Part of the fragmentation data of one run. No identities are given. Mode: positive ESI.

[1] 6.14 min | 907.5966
[155.0057, 10.3],[285.1361, 7.9],[313.2637, 10.0],[314.2795, 11.0],[436.2810, 13.1],[437.2828, 9.8]
[440.3131, 8.2],[454.2910, 100.0],[455.2946, 21.3],[456.2969, 18.5],[466.3289, 8.0],[467.3181, 7.9]
[486.2997, 8.5],[486.3304, 8.2],[518.3145, 12.9],[539.6238, 9.3],[544.3395, 8.5],[568.3384, 10.2]

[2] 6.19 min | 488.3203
[98.9778, 32.3],[120.9631, 23.7],[121.0588, 26.1],[121.0917, 21.8],[172.9474, 23.4],[176.9864, 58.0]
[184.0707, 23.4],[238.1278, 21.8],[320.3238, 22.2],[338.3292, 23.4],[428.4115, 23.0],[445.0038, 24.9]
[445.2719, 100.0],[445.3160, 21.4],[446.2668, 37.0],[457.2198, 24.1],[468.3303, 23.0],[479.1952, 22.6]

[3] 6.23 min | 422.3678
[104.1023, 46.5],[105.0626, 50.4],[112.9912, 46.5],[137.0425, 42.6],[137.0984, 35.7],[158.0325, 89.9]
[159.0471, 45.7],[212.0423, 39.6],[228.9757, 46.5],[290.1537, 56.6],[314.0686, 41.1],[346.1290, 37.2]
[367.2017, 52.0],[392.2943, 49.6],[419.3141, 55.0],[419.3888, 50.4],[420.1714, 52.7],[420.2723, 100.0]

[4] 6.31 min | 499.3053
[104.0978, 65.7],[184.0657, 55.9],[192.9560, 33.5],[266.2781, 59.6],[290.1571, 27.8],[291.2324, 33.5]
[438.2943, 37.5],[441.2479, 58.8],[459.2451, 100.0],[469.2723, 30.6],[469.7664, 44.1],[475.2104, 33.1]
[476.2218, 36.7],[477.2169, 31.8],[496.3382, 64.5],[496.3701, 45.7],[497.2738, 32.3],[497.3391, 37.1]

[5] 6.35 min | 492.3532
[155.0097, 42.3],[184.0687, 72.6],[185.0956, 21.1],[316.2902, 23.2],[318.3152, 20.1],[320.3283, 100.0]
[321.3315, 24.3],[331.2242, 22.9],[338.3394, 43.0],[339.3502, 37.0],[349.1632, 20.1],[353.3036, 26.4]
[418.2973, 34.2],[429.3229, 24.3],[433.8239, 22.5],[446.2719, 29.9],[447.2848, 40.1],[452.3616, 33.8]

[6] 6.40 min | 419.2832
[109.1000, 10.7],[141.0827, 21.3],[146.9758, 21.3],[149.0182, 11.8],[154.9414, 11.4],[168.0200, 10.9]
[171.0573, 11.2],[184.0658, 16.4],[206.1077, 10.9],[213.9355, 16.8],[221.0474, 20.8],[266.9807, 13.5]
[289.1075, 12.6],[321.1424, 26.3],[337.2185, 12.0],[395.7896, 12.6],[405.2057, 13.5],[419.2785, 100.0]

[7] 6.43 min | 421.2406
[125.0872, 19.8],[146.9740, 74.2],[154.9397, 19.4],[155.0057, 38.9],[155.0643, 21.2],[184.8764, 24.0]
[203.0419, 42.4],[204.1784, 20.5],[221.0510, 62.2],[321.1426, 68.2],[322.1432, 33.2],[323.1453, 19.4]
[339.2242, 18.7],[358.3083, 21.9],[369.1829, 19.4],[387.1552, 19.4],[419.1833, 58.3],[419.2738, 100.0]

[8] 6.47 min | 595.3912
[104.0983, 11.0],[184.0684, 10.3],[194.1109, 10.5],[211.2087, 10.8],[243.9415, 10.1],[289.2020, 10.1]
[329.1600, 10.1],[339.2829, 10.5],[341.3227, 13.0],[407.1823, 12.4],[435.2453, 10.5],[471.2862, 10.7]
[491.2636, 12.8],[535.2780, 27.8],[566.4446, 13.4],[590.3191, 11.2],[592.8838, 10.8],[595.3836, 100.0]

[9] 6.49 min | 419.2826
[109.0605, 59.7],[112.9806, 73.2],[121.0219, 75.6],[140.1507, 60.9],[146.9712, 90.2],[160.9562, 100.0]
[166.0913, 62.2],[171.0613, 65.8],[173.1258, 68.3],[192.9541, 81.7],[263.3264, 63.4],[272.1615, 69.5]
[296.7655, 65.8],[321.1347, 73.2],[331.2208, 68.3],[332.2354, 60.9],[373.2502, 68.3],[374.2579, 69.5]

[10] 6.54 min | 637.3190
[58.9992, 29.7],[133.0794, 24.8],[159.0920, 24.3],[239.2347, 28.8],[247.1947, 38.7],[248.2058, 28.4]
[291.2320, 28.4],[310.1492, 23.9],[353.2662, 76.1],[372.2816, 25.2],[380.3456, 45.9],[385.0221, 26.1]
[393.0745, 36.5],[492.3680, 23.9],[541.3577, 25.2],[581.2446, 100.0],[582.2450, 37.8],[637.3163, 62.6]

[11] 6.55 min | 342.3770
[66.0935, 42.6],[119.0817, 41.2],[172.1689, 39.7],[174.1272, 41.2],[174.1825, 74.2],[175.1830, 38.2]
[207.0827, 41.2],[226.2543, 70.6],[230.2422, 100.0],[230.2711, 42.6],[240.2360, 39.0],[240.2669, 50.0]
[248.0730, 43.4],[264.2679, 39.7],[283.2577, 36.8],[297.1871, 37.5],[324.3659, 36.8],[336.0137, 38.2]

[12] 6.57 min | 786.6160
[63.9293, 13.1],[119.0079, 13.5],[184.0677, 100.0],[278.2108, 12.0],[295.3174, 12.3],[380.3483, 29.6]
[381.3517, 14.8],[399.2084, 14.4],[415.1984, 12.5],[417.2224, 12.7],[468.7748, 15.2],[510.2841, 13.5]
[603.5396, 20.5],[604.5351, 15.9],[605.5468, 19.4],[606.2511, 12.7],[637.9122, 12.7],[782.5695, 14.4]

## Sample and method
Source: Homo sapiens
MS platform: maXis
Material: sputum
Clinical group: cystic fibrosis
Extract: ethyl acetate then methanol
Project: Old Sputum Longitudinal
Accession: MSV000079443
